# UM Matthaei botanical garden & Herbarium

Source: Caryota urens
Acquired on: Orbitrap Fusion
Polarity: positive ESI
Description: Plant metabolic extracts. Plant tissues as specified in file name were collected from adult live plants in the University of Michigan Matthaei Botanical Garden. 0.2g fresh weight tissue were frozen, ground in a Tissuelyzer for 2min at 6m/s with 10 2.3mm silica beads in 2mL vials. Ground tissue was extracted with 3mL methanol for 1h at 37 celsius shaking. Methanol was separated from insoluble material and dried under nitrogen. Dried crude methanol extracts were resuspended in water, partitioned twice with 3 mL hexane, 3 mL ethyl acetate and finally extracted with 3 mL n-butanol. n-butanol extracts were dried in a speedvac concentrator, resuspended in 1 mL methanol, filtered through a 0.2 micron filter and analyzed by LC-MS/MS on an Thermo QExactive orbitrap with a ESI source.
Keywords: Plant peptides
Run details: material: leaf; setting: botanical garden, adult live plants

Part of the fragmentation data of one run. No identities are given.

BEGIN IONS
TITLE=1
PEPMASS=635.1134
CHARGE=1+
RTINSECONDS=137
158.9964 5
177.0068 4
219.0172 10
237.0283 6
315.0366 3
329.0544 14
333.0486 7
347.0661 7
351.0597 14
443.0858 100
461.0965 19
599.0935 4
617.0987 7
635.1114 10
END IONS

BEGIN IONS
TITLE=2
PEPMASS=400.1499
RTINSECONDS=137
136.0618 100
268.1041 37
END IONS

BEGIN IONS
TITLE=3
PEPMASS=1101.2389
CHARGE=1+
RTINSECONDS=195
163.0390 8
237.0076 3
375.0399 3
393.0493 18
411.0592 24
429.0700 38
507.0812 5
523.0768 3
549.0897 4
555.0822 12
567.0990 5
573.0927 15
585.1124 3
729.1347 26
747.1430 100
END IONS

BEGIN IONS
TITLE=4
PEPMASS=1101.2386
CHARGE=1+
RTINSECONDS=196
79.0140 4
163.0386 6
258.7794 6
262.1846 4
393.0514 15
411.0613 22
429.0687 33
507.0807 6
555.0791 13
567.1072 5
573.0901 14
655.1888 6
710.6580 5
729.1298 19
747.1432 100
780.7926 5
952.1656 5
952.3774 6
1008.3397 7
END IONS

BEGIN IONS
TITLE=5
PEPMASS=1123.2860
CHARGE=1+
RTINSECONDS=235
107.0495 77
119.0492 26
123.0439 33
127.0390 45
139.0389 34
147.0440 32
163.0386 29
231.0650 100
245.0442 33
247.0605 24
271.0594 24
273.0751 66
274.0471 36
275.0547 42
287.0550 34
289.0706 28
291.0859 36
391.0805 92
393.0964 41
403.0812 38
409.0909 58
421.0912 49
END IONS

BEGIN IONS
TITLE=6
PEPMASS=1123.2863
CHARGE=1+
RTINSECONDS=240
107.0494 51
119.0495 23
123.0440 42
127.0389 27
139.0387 28
147.0441 37
163.0389 27
231.0650 51
245.0435 22
247.0598 45
273.0756 61
274.0470 34
275.0544 25
285.0757 23
287.0547 36
289.0713 22
291.0869 33
391.0809 100
393.0982 50
403.0816 31
409.0912 46
421.0905 52
END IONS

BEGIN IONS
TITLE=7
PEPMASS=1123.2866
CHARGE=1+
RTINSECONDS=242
107.0493 69
119.0491 31
123.0441 46
127.0390 38
139.0385 26
147.0441 36
163.0388 30
231.0649 77
245.0439 40
247.0600 43
273.0754 67
274.0468 35
275.0551 45
285.0756 30
287.0553 41
289.0702 28
291.0853 31
391.0811 100
393.0978 49
403.0811 27
409.0913 56
421.0928 40
END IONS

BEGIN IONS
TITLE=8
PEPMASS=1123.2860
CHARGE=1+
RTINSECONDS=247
107.0494 86
119.0493 39
123.0441 53
127.0389 45
139.0389 32
147.0440 40
163.0389 32
231.0650 100
245.0440 45
255.0650 32
273.0752 73
274.0469 33
275.0545 56
287.0545 40
289.0706 32
291.0857 38
391.0801 98
393.0981 51
403.0815 34
407.0748 34
409.0915 70
421.0912 53
END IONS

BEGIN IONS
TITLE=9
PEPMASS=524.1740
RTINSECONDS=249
74.0607 13
326.2711 3
344.2793 13
362.2894 51
427.6895 2
506.3315 6
524.1733 100
END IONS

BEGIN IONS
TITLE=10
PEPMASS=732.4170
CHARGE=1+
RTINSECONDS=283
74.0607 24
175.0387 5
207.0650 100
310.2732 5
328.2856 11
337.3434 5
337.3779 5
346.2948 22
351.1070 6
364.3055 34
369.1174 4
584.5898 4
714.4010 6
732.4171 42
END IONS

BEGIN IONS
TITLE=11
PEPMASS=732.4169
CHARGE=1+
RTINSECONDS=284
74.0605 25
175.0386 9
207.0652 100
328.2857 7
346.2943 27
351.1081 6
364.3047 49
369.1167 6
714.3988 6
732.4163 47
END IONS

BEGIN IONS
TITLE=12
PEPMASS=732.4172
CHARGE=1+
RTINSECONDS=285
74.0607 26
175.0392 5
207.0651 100
310.2751 5
328.2848 11
346.2955 24
351.1088 6
364.3048 49
369.1171 7
526.3600 3
714.4008 7
732.4179 44
END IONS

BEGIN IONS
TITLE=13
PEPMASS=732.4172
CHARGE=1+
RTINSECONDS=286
74.0606 27
90.9780 4
104.9895 4
117.0437 4
163.0382 4
175.0390 6
207.0652 100
310.2749 5
321.7777 4
328.2833 9
346.2946 23
351.1067 6
364.3050 37
369.1164 5
714.4038 7
732.4160 56
END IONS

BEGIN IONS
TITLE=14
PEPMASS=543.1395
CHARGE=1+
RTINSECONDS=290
158.9958 14
177.0073 7
185.0121 8
189.0069 8
201.0075 6
203.0226 6
219.0174 18
237.0279 8
315.0387 6
333.0489 18
337.3305 3
351.0596 35
365.0907 5
383.1006 15
497.1326 100
END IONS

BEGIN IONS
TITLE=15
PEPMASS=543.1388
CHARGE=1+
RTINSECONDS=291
56.0873 4
96.1087 4
105.8963 5
132.9186 5
158.9967 16
177.0074 13
185.0124 12
189.0074 8
192.9739 5
201.0078 6
207.0175 6
219.0181 21
237.0274 11
315.0406 7
333.0496 17
351.0592 40
365.0914 7
383.1001 27
442.1953 5
497.1333 100
499.3347 5
END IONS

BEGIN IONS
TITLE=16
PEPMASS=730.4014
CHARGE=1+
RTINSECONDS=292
74.0607 29
91.9562 7
175.0386 6
207.0648 100
247.2385 6
299.8275 6
308.2574 6
337.3365 11
344.2777 31
362.2909 60
369.1194 8
730.3993 59
END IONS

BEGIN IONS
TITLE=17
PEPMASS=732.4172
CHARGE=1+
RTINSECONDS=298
74.0607 23
175.0387 4
207.0650 100
253.3169 3
310.2747 4
328.2840 10
346.2956 28
351.1063 9
364.3048 46
369.1203 4
526.3613 3
714.4016 5
732.4157 42
END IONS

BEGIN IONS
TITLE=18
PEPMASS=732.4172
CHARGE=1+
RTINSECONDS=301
74.0607 23
175.0391 7
207.0651 100
310.2740 4
328.2844 10
346.2948 26
351.1073 6
364.3055 45
369.1175 4
526.3582 3
714.4031 4
732.4158 44
END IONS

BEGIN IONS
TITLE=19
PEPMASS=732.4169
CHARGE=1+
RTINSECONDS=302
74.0606 24
175.0388 6
207.0650 100
328.2843 9
346.2949 26
351.1087 6
364.3057 43
369.1190 5
714.4019 6
732.4157 53
END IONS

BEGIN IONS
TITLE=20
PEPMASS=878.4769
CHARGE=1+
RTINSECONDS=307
74.0607 5
153.0336 4
157.9117 4
175.0396 6
207.0650 100
274.1188 4
330.3006 11
348.3111 53
367.3102 4
369.1165 5
376.8964 4
510.3632 5
785.0184 5
878.4677 21
END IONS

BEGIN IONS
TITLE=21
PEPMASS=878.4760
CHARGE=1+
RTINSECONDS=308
74.0607 14
89.9651 6
175.0391 7
207.0652 100
330.2985 11
348.3111 66
351.1060 8
626.3498 6
878.4664 19
END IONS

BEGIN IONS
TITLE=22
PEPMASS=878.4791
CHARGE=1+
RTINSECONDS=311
74.0607 9
175.0385 5
207.0651 100
312.2907 3
330.3007 12
337.3692 5
348.3104 51
351.1089 7
369.1183 4
445.6675 3
667.6941 3
878.4714 19
END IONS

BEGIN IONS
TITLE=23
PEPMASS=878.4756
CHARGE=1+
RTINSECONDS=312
74.0607 13
175.0395 7
207.0651 100
330.2997 14
348.3104 56
351.1060 8
369.1176 6
510.3665 4
623.2941 3
716.4183 5
876.9711 4
878.4745 25
END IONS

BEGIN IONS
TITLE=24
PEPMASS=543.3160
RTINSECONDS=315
152.0798 1
163.0388 14
175.0389 2
185.9666 1
207.0650 15
319.0814 2
363.1053 3
543.3137 100
END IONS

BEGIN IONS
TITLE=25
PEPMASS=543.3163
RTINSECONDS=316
93.9053 1
108.9364 1
147.0441 1
163.0390 32
175.0390 4
207.0651 32
243.0373 1
243.0627 1
319.0815 5
337.3289 2
337.3692 3
343.1702 1
363.1066 9
398.7297 1
489.5777 1
540.8922 1
543.3137 100
END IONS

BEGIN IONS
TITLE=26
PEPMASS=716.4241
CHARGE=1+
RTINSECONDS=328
74.0606 21
175.0397 7
207.0650 100
294.2802 3
312.2911 6
330.3000 23
337.3561 4
348.3103 45
351.1094 4
369.1216 4
716.4219 41
END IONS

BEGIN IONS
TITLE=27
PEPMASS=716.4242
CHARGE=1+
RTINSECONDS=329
74.0607 19
175.0387 6
207.0650 100
312.2896 5
330.3000 21
348.3105 41
351.1061 6
369.1162 4
510.3611 4
716.4205 38
END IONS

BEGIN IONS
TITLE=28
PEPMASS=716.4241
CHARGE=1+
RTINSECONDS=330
74.0607 23
109.0759 4
175.0387 8
207.0652 100
330.2997 16
337.3890 13
348.3098 48
369.1158 9
461.3010 7
634.6424 6
716.4253 45
END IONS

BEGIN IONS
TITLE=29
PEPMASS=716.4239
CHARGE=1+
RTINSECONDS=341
74.0608 20
138.8509 3
175.0386 6
182.8732 4
207.0651 100
241.2110 3
312.2903 7
330.3000 27
348.3112 53
351.1064 9
410.8889 4
455.1519 4
637.0255 4
698.4019 5
716.4229 37
END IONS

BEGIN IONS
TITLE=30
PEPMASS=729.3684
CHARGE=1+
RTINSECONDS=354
67.8990 3
170.8681 3
460.3069 4
469.2037 21
496.8430 4
501.2300 19
729.3657 100
END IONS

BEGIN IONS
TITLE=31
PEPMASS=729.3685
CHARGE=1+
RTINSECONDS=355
65.0825 1
110.0682 1
129.9600 1
193.1241 2
469.2030 17
501.2304 13
729.3661 100
END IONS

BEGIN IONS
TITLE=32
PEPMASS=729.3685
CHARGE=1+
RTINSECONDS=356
63.9273 1
74.0057 1
283.1510 3
469.2037 13
501.2314 16
516.5447 1
729.3658 100
END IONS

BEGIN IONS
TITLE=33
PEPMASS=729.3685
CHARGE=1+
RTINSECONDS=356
109.9912 2
267.1584 2
283.1506 2
452.3378 2
469.2058 15
501.2307 15
729.3665 100
END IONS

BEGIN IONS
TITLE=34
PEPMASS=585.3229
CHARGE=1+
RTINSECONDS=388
165.0883 38
177.0881 18
195.0989 100
207.0987 50
271.1507 8
283.1510 34
301.1621 5
337.4156 3
END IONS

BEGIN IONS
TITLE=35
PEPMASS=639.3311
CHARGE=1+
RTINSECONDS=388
101.9645 5
111.0694 5
249.8290 5
254.9991 6
264.8376 6
337.1583 11
612.2433 6
639.3282 100
END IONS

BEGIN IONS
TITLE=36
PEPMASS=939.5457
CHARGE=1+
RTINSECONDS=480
524.1693 5
556.1951 7
569.2023 5
587.2145 3
597.1976 13
601.2274 3
629.2237 100
647.2328 4
661.2499 98
END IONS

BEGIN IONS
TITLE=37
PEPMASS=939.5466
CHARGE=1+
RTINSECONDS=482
524.1704 4
556.1949 23
569.2036 5
597.1981 10
601.2292 3
629.2239 100
647.2347 4
661.2499 92
END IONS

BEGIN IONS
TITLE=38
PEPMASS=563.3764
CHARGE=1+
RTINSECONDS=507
177.0883 100
193.1194 14
207.0989 98
223.1301 47
253.1407 64
283.1508 21
299.1830 4
329.1933 13
369.2245 7
END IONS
